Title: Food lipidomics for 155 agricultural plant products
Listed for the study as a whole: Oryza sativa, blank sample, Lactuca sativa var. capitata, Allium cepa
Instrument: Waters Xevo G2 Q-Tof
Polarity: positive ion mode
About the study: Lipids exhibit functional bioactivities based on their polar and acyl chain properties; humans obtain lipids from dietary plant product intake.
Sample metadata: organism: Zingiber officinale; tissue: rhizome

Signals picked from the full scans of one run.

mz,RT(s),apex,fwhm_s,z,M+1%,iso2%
1292.926,314,1.3e3,12,-,-,-
1049.789,314,1.2e3,14,-,-,-
1037.752,314,8.2e2,12,-,-,-
997.666,314,6.6e2,14,-,-,-
1101.805,314,6.0e2,27,-,-,-
792.562,314,5.3e2,26,-,-,-
674.478,314,4.5e2,14,-,-,-
1110.801,314,4.4e2,12,-,-,-
1003.710,314,4.3e2,21,-,-,-
1103.778,314,3.3e2,12,-,-,-
1080.775,317,1.8e3,11,-,-,-
1055.763,317,1.5e3,16,-,-,-
1130.620,317,9.8e2,14,-,-,-
1053.766,317,9.4e2,12,1,69,-
994.748,317,6.4e2,10,-,-,-
1054.724,317,6.0e2,21,-,-,-
1044.717,319,1.8e3,18,1,46,-
1082.791,319,1.3e3,10,-,-,-
1068.761,319,8.8e2,14,1,68,-
391.282,319,6.5e2,10,-,-,-
1336.945,321,1.0e3,21,-,-,-
790.545,321,1.0e3,14,1,63,-
1150.806,321,5.6e2,12,-,-,-
1114.825,321,5.5e2,12,-,-,-
1111.811,321,5.1e2,25,-,-,-
1109.789,321,3.7e2,12,-,-,-
692.518,322,8.2e2,32,-,-,-
1335.975,322,7.7e2,19,-,-,-
1135.854,322,7.4e2,12,-,-,-
190.954,322,5.0e2,12,-,-,-
904.668,322,4.5e2,40,-,-,-
900.649,322,3.6e2,14,-,-,-
1255.885,324,8.1e2,12,-,-,-
1115.827,324,7.3e2,10,-,-,-
1361.950,324,6.8e2,8,-,-,-
989.742,324,5.3e2,16,1,83,-
203.181,324,4.8e2,9,-,-,-
1021.701,326,1.4e3,18,-,-,-
976.736,326,8.9e2,9,1,32,-
968.721,326,8.4e2,7,-,-,-
1072.764,326,7.6e2,13,-,-,-
1079.750,326,7.4e2,10,1,107,-
954.701,326,7.3e2,25,-,-,-
1049.772,326,7.0e2,14,-,-,-
1134.832,326,6.7e2,23,-,-,-
1071.783,326,6.7e2,25,1,72,-
884.671,326,3.3e2,14,-,-,-
1029.753,329,1.9e3,14,-,-,-
1352.942,329,1.5e3,12,1,75,-
1003.728,329,1.1e3,20,-,-,-
1335.938,329,8.7e2,18,-,-,-
1066.762,329,8.1e2,19,-,-,-
1104.611,329,7.9e2,13,-,-,-
183.149,329,5.9e2,18,-,-,-
1308.926,329,5.0e2,13,-,-,-
1029.770,331,1.4e3,26,-,-,-
970.724,331,8.7e2,19,-,-,-
1067.736,331,7.8e2,15,-,-,-
1132.861,331,6.1e2,13,-,-,-
1132.815,331,5.9e2,25,-,-,-
1107.620,331,5.2e2,13,-,-,-
1315.917,331,4.7e2,13,-,-,-
1102.825,333,1.8e3,11,1,70,-
802.634,333,1.7e3,16,-,-,-
800.619,333,1.6e3,11,-,-,-
1132.838,333,1.3e3,14,-,-,-
1044.803,333,9.7e2,14,-,-,-
718.524,333,7.7e2,17,-,-,-
767.564,333,7.2e2,19,-,-,-
1131.838,333,7.0e2,21,-,-,-
599.518,333,5.6e2,16,-,-,-
1070.786,333,5.2e2,17,-,-,-
1145.869,333,3.4e2,15,-,-,-
1021.733,335,1.6e3,21,-,-,-
603.531,335,1.4e3,7,-,-,-
1133.819,335,6.9e2,25,-,-,-
1316.940,335,5.1e2,13,-,-,-
985.748,337,1.8e3,11,-,-,-
1337.960,337,1.4e3,11,-,-,-
1083.770,337,3.7e2,19,-,-,-
1101.828,337,3.6e2,10,-,-,-
1077.829,338,1.3e3,14,-,-,-
665.586,338,9.7e2,10,-,-,-
188.958,338,7.4e2,46,-,-,-
1116.822,338,5.8e2,19,-,-,-
600.519,338,5.7e2,11,-,-,-
1034.785,338,5.1e2,13,-,-,-
1092.800,338,3.5e2,11,-,-,-
1074.789,339,1.4e3,19,-,-,-
1291.912,339,1.3e3,17,-,-,-
1292.935,339,9.9e2,10,-,-,-
997.741,339,8.0e2,16,-,-,-
1117.857,339,7.6e2,12,-,-,-
1176.854,339,4.7e2,14,-,-,-
844.672,342,1.1e3,9,-,-,-
824.684,342,1.1e3,6,-,-,-
1067.763,342,1.0e3,14,-,-,-
1307.913,342,9.6e2,14,1,59,-
888.660,342,8.2e2,7,-,-,-
1065.785,342,7.0e2,10,-,-,-
1174.836,342,6.4e2,15,-,-,-
792.541,342,6.3e2,28,-,-,-
1053.730,342,5.4e2,12,-,-,-
1292.888,342,4.9e2,14,-,-,-
1003.718,344,1.7e3,10,-,-,-
397.383,344,1.4e3,10,-,-,-
1029.746,344,1.4e3,10,-,-,-
1363.962,344,1.3e3,15,1,83,-
391.289,344,8.2e2,21,-,-,-
688.493,344,7.5e2,14,-,-,-
147.931,344,6.7e2,21,-,-,-
1091.797,344,5.7e2,7,-,-,-
169.135,344,5.4e2,33,-,-,-
1219.897,345,6.9e2,11,-,-,-
687.635,345,5.0e2,8,-,-,-
1134.843,345,4.6e2,10,-,-,-
1063.784,347,1.7e3,14,-,-,-
887.652,347,1.7e3,16,-,-,-
894.701,347,1.2e3,6,-,-,-
1389.988,347,8.2e2,10,-,-,-
986.732,347,7.8e2,28,-,-,-
149.025,347,7.5e2,8,-,-,-
1032.789,347,6.9e2,11,-,-,-
1361.955,347,4.7e2,8,-,-,-
1051.720,348,2.0e3,8,-,-,-
814.628,348,1.9e3,11,1,49,-
845.694,348,1.7e3,8,-,-,-
1347.976,348,1.4e3,7,1,48,-
715.510,348,1.2e3,43,-,-,-
1031.773,348,6.7e2,11,-,-,-
1021.788,348,6.4e2,4,-,-,-
1373.999,348,4.2e2,21,-,-,-
1040.792,350,1.1e3,8,-,-,-
383.368,350,1.1e3,8,-,-,-
1049.763,350,1.0e3,17,-,-,-
1063.833,350,9.7e2,7,-,-,-
1091.830,350,7.3e2,8,-,-,-
1039.742,350,6.9e2,9,-,-,-
1053.764,350,6.8e2,9,-,-,-
111.094,350,3.3e2,20,-,-,-
1040.761,351,1.2e3,23,-,-,-
1026.788,351,7.5e2,14,-,-,-
169.132,351,6.8e2,8,-,-,-
1028.770,351,6.8e2,20,-,-,-
1080.772,351,5.6e2,16,-,-,-
1140.838,351,5.2e2,12,-,-,-
1055.797,351,5.1e2,19,-,-,-
768.549,351,4.5e2,17,-,-,-
868.710,353,4.6e2,18,-,-,-
1051.786,354,1.7e3,8,-,-,-
147.928,354,7.5e2,9,-,-,-
688.482,354,4.9e2,16,-,-,-
600.525,354,4.9e2,12,-,-,-
600.438,354,4.0e2,15,-,-,-
1089.848,356,6.1e2,15,-,-,-
1296.926,356,3.5e2,9,-,-,-
1026.756,358,1.4e3,8,-,-,-
1069.799,358,1.1e3,10,1,67,-
1368.002,358,9.7e2,7,-,-,-
716.535,358,8.7e2,10,1,50,-
1034.774,360,1.6e3,12,-,-,-
1143.824,360,1.4e3,13,-,-,-
1365.982,360,1.4e3,8,-,-,-
870.703,360,1.2e3,9,-,-,-
1117.833,360,1.0e3,22,-,-,-
868.688,360,9.6e2,14,-,-,-
1069.758,360,8.5e2,12,-,-,-
784.576,360,7.6e2,55,-,-,-
724.677,360,7.6e2,8,-,-,-
839.677,360,6.6e2,12,-,-,-
1335.946,360,5.7e2,10,-,-,-
1036.772,360,5.6e2,15,-,-,-
898.747,360,5.0e2,8,-,-,-
1220.868,360,4.9e2,19,-,-,-
1025.745,360,4.9e2,12,-,-,-
427.372,360,3.9e2,26,-,-,-
1369.988,360,3.8e2,12,-,-,-
1413.999,360,3.3e2,6,-,-,-
1034.744,361,1.2e3,9,-,-,-
1070.791,361,9.6e2,4,-,-,-
697.480,361,7.2e2,31,-,-,-
1126.815,361,7.1e2,12,1,82,-
1319.938,361,6.5e2,14,-,-,-
1333.946,361,5.2e2,12,-,-,-
1305.936,361,4.9e2,20,-,-,-
814.643,361,3.5e2,10,-,-,-
1036.742,361,3.2e2,10,-,-,-
1096.800,362,5.9e2,6,-,-,-
1115.841,362,5.7e2,17,-,-,-
756.558,362,5.7e2,22,-,-,-
301.215,362,5.6e2,30,-,-,-
1161.857,362,5.1e2,13,-,-,-
1158.878,362,4.6e2,7,-,-,-
1077.763,362,4.0e2,12,-,-,-
1318.954,362,3.7e2,4,-,-,-
1066.765,362,3.3e2,9,-,-,-
1202.896,362,3.3e2,8,1,80,-
1050.794,363,1.6e3,5,-,-,-
1040.776,363,1.4e3,8,1,71,-
816.637,363,8.6e2,10,-,-,-
1065.742,363,6.9e2,6,1,83,-
688.499,363,6.0e2,13,-,-,-
171.150,363,5.8e2,21,-,-,-
1338.986,365,6.4e2,9,-,-,-
1430.017,365,6.0e2,14,-,-,-
1013.772,365,5.6e2,23,-,-,-
1011.735,365,4.3e2,19,-,-,-
169.130,365,4.2e2,7,-,-,-
1367.970,366,5.6e2,10,-,-,-
1392.016,366,4.8e2,17,-,-,-
1037.774,366,4.7e2,23,-,-,-
1043.803,367,7.2e2,12,-,-,-
1306.934,367,6.9e2,9,-,-,-
1337.946,367,5.1e2,8,-,-,-
128.107,367,3.9e2,32,-,-,-
1045.805,367,3.2e2,11,-,-,-
872.601,368,1.9e3,13,-,-,-
1012.767,368,1.3e3,9,-,-,-
391.280,368,9.6e2,18,1,29,-
1055.784,368,7.7e2,9,-,-,-
190.958,368,7.3e2,17,-,-,-
669.548,368,6.7e2,5,-,-,-
692.519,368,5.8e2,9,-,-,-
1030.792,368,5.7e2,10,-,-,-
1320.955,368,5.6e2,12,-,-,-
1367.004,368,5.2e2,13,-,-,-
1170.860,368,5.2e2,11,1,89,-
1371.984,370,7.7e2,9,-,-,-
873.573,370,7.5e2,9,-,-,-
1175.887,370,5.4e2,18,-,-,-
1057.795,370,5.2e2,7,-,-,-
953.765,371,1.8e3,6,-,-,-
837.660,371,1.0e3,9,-,-,-
1419.982,371,1.0e3,10,1,65,-
1000.747,371,8.1e2,12,-,-,-
1026.777,371,7.9e2,12,1,58,-
799.653,371,7.4e2,9,-,-,-
169.134,371,5.6e2,22,-,-,-
846.677,371,5.0e2,15,-,-,-
847.716,371,3.9e2,9,-,-,-
1402.948,371,3.7e2,10,-,-,-
1422.023,371,3.3e2,14,-,-,-
1098.847,371,3.3e2,7,-,-,-
1053.760,373,1.2e3,9,-,-,-
1143.861,373,1.2e3,7,-,-,-
1006.727,373,9.1e2,9,-,-,-
1127.803,373,7.4e2,16,-,-,-
1335.966,373,7.0e2,12,-,-,-
1089.832,373,5.9e2,12,-,-,-
886.709,373,5.8e2,8,-,-,-
1124.820,373,4.2e2,9,-,-,-
1026.754,373,4.1e2,10,-,-,-
599.489,373,3.8e2,12,-,-,-
1298.975,373,3.4e2,9,-,-,-
886.683,375,1.1e3,14,1,30,-
1418.960,375,1.0e3,11,-,-,-
1140.825,375,1.0e3,10,1,70,-
1122.836,375,9.4e2,9,-,-,-
886.746,375,7.5e2,7,-,-,-
1176.893,375,7.2e2,6,-,-,-
1372.994,375,5.7e2,12,-,-,-
149.934,375,5.7e2,17,-,-,-
1053.819,375,5.2e2,8,-,-,-
1345.959,375,4.7e2,9,-,-,-
1117.849,377,1.6e3,7,-,-,-
1080.769,377,1.4e3,12,-,-,-
1116.831,377,1.0e3,11,-,-,-
1077.789,377,9.0e2,14,-,-,-
1158.840,377,7.2e2,15,-,-,-
688.495,377,6.6e2,12,-,-,-
882.700,377,4.9e2,9,-,-,-
780.541,377,3.7e2,15,-,-,-
1137.887,377,3.2e2,9,-,-,-
752.603,378,9.6e2,7,-,-,-
673.473,378,9.2e2,33,-,-,-
1063.821,378,7.0e2,11,-,-,-
1421.970,378,4.7e2,6,-,-,-
1363.986,379,7.9e2,6,-,-,-
1110.811,379,7.6e2,9,-,-,-
1082.798,379,5.5e2,8,-,-,-
1015.770,379,4.6e2,6,-,-,-
691.515,380,1.9e3,14,1,25,-
575.513,380,1.3e3,6,-,-,-
1011.760,380,1.3e3,9,-,-,-
770.608,380,1.2e3,7,-,-,-
999.745,380,9.9e2,19,-,-,-
427.299,380,8.1e2,6,-,-,-
1146.857,380,7.3e2,7,-,-,-
1062.790,380,6.8e2,7,-,-,-
1282.963,380,6.4e2,6,-,-,-
1336.982,380,4.7e2,3,-,-,-
1284.961,380,3.8e2,13,-,-,-
718.529,380,5.4e2,15,-,-,-
219.173,380,5.3e2,6,-,-,-
1162.853,380,5.2e2,16,-,-,-
1397.971,380,4.8e2,8,-,-,-
1347.972,381,1.2e3,10,-,-,-
744.586,381,7.9e2,4,-,-,-
760.597,381,7.8e2,13,-,-,-
740.714,381,7.2e2,4,-,-,-
900.679,381,6.9e2,4,-,-,-
830.658,381,6.5e2,8,-,-,-
1346.988,381,6.3e2,13,-,-,-
1177.858,381,4.9e2,8,-,-,-
1006.753,381,4.4e2,8,-,-,-
1022.768,381,4.0e2,6,-,-,-
886.639,381,3.4e2,5,-,-,-
580.601,381,3.4e2,4,-,-,-
1396.978,381,3.2e2,6,-,-,-
1189.876,382,1.9e3,14,-,-,-
1145.865,382,1.2e3,8,-,-,-
1283.943,382,8.2e2,4,-,-,-
1328.947,382,8.0e2,7,1,80,-
1191.896,382,6.4e2,10,-,-,-
427.382,382,3.7e2,22,-,-,-
785.587,382,3.6e2,6,-,-,-
1333.957,382,3.4e2,6,1,128,-
575.505,383,2.0e3,10,1,51,-
648.602,383,1.4e3,5,1,63,-
1144.830,383,1.3e3,16,-,-,-
884.742,383,1.2e3,6,-,-,-
872.615,383,8.1e2,12,-,-,-
1046.754,383,6.2e2,5,-,-,-
1399.003,383,5.1e2,7,-,-,-
1113.845,383,4.3e2,8,-,-,-
1016.732,383,3.9e2,15,-,-,-
1056.813,384,1.6e3,6,1,57,-
1036.781,384,1.5e3,17,1,56,-
1038.803,384,1.3e3,9,-,-,-
1029.724,384,1.1e3,9,-,-,-
1108.789,384,7.1e2,22,1,87,-
1117.867,384,6.2e2,9,-,-,-
599.499,384,4.4e2,14,-,-,-
1468.998,384,4.0e2,10,-,-,-
981.742,384,3.9e2,13,-,-,-
1029.768,385,2.0e3,7,-,-,-
1190.876,385,1.7e3,18,-,-,-
782.567,385,1.5e3,24,-,-,-
1140.857,385,7.8e2,11,1,84,-
1298.947,385,7.4e2,11,1,75,-
1057.803,385,6.4e2,12,-,-,-
985.730,385,3.4e2,7,-,-,-
1066.846,386,1.6e3,8,-,-,-
610.540,386,7.2e2,9,-,-,-
1094.837,386,7.2e2,8,-,-,-
1321.965,386,7.2e2,11,-,-,-
1007.766,386,5.9e2,4,-,-,-
301.216,386,5.6e2,7,-,-,-
1039.831,386,5.2e2,9,-,-,-
1134.854,386,4.7e2,9,1,75,-
756.563,386,3.8e2,7,-,-,-
847.726,387,1.2e3,11,1,47,-
1006.721,387,8.6e2,3,-,-,-
600.442,387,7.0e2,9,-,-,-
1039.774,387,6.9e2,12,-,-,-
576.505,387,6.9e2,6,-,-,-
787.604,387,5.2e2,12,-,-,-
1134.823,387,5.1e2,8,-,-,-
756.545,387,4.2e2,9,1,52,-
752.730,387,3.7e2,6,-,-,-
1032.775,387,3.4e2,15,-,-,-
1143.839,388,1.4e3,5,-,-,-
1124.825,388,1.3e3,15,-,-,-
1144.859,388,1.2e3,7,-,-,-
1365.992,388,9.1e2,7,1,74,50
1348.984,388,8.8e2,5,-,-,-
1126.827,388,6.7e2,15,-,-,-
981.713,388,6.3e2,7,-,-,-
1127.865,388,5.8e2,8,-,-,-
1110.835,388,5.7e2,8,-,-,-
149.025,388,5.1e2,8,-,-,-
673.485,388,4.6e2,11,-,-,-
898.730,389,1.7e3,3,-,-,-
1124.833,389,1.3e3,5,-,-,-
1198.885,389,1.3e3,6,1,78,93
1323.946,389,6.9e2,5,-,-,-
1191.850,389,5.1e2,13,-,-,-
786.590,389,4.4e2,7,-,-,-
1111.821,389,4.3e2,9,-,-,-
1352.967,389,4.0e2,7,-,-,-
1091.838,389,3.8e2,5,-,-,-
1015.769,389,3.7e2,6,-,-,-
1094.783,389,3.4e2,5,-,-,-
1089.807,390,1.4e3,5,-,-,-
1055.761,390,1.4e3,3,-,-,-
1056.781,390,1.2e3,7,-,-,-
1463.966,390,1.0e3,6,-,-,-
691.506,390,9.7e2,7,-,-,-
1145.908,390,7.3e2,6,-,-,-
1015.746,390,6.4e2,10,-,-,-
1146.870,390,6.2e2,8,-,-,-
1137.854,390,5.8e2,6,-,-,-
1364.963,390,4.4e2,6,-,-,-
1133.861,390,4.4e2,5,-,-,-
1394.015,390,3.6e2,7,-,-,-
1184.881,390,3.4e2,11,-,-,-
858.697,390,1.6e3,6,1,49,-
1170.860,390,8.6e2,6,-,-,-
1082.814,390,5.8e2,5,-,-,-
1299.931,390,5.8e2,2,-,-,-
